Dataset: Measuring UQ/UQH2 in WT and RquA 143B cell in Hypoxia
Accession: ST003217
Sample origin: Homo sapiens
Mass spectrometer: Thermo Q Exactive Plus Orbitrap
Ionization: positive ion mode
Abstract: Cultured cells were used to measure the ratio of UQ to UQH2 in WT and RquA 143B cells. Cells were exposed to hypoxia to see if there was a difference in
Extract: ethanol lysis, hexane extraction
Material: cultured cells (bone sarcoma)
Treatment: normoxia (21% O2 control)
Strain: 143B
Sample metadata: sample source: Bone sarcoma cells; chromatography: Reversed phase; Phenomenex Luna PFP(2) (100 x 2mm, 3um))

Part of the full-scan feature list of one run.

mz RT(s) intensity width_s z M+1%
765.566 54 6.4e4 2 - -
846.474 54 4.8e4 3 1 57
889.551 54 5.7e4 1 - -
764.615 55 1.7e5 3 - -
729.414 55 4.7e4 2 - -
713.437 55 7.7e4 2 - -
868.671 55 6.4e4 4 - -
890.652 55 4.4e4 2 - -
863.614 55 3.8e4 1 - -
843.670 55 1.0e5 6 - -
886.533 55 4.4e4 2 - -
851.666 55 3.8e4 1 - -
803.517 55 3.4e4 2 - -
802.644 56 1.1e5 9 - -
667.471 56 5.4e4 2 - -
869.492 56 3.7e4 5 - -
669.420 56 9.1e4 2 - -
846.475 56 4.0e4 1 - -
722.469 56 1.1e5 2 - -
889.557 56 6.3e4 9 - -
854.563 56 4.7e4 7 - -
851.677 56 4.1e4 1 - -
791.544 56 1.4e5 33 - -
647.446 56 9.0e4 3 - -
670.421 56 3.9e4 2 - -
860.471 56 3.5e4 2 - -
685.391 56 5.0e4 1 - -
942.482 56 3.8e4 13 - -
868.488 56 7.4e4 9 - -
881.602 56 4.5e4 3 - -
852.518 56 3.5e4 2 - -
865.656 57 1.3e5 78 - -
839.652 57 8.7e4 6 - -
829.697 57 7.0e4 5 - -
691.548 57 5.8e4 1 - -
723.474 57 4.5e4 3 - -
737.588 57 4.3e4 3 - -
636.496 57 1.9e5 38 - -
828.658 57 4.0e4 7 - -
850.673 57 8.3e4 10 - -
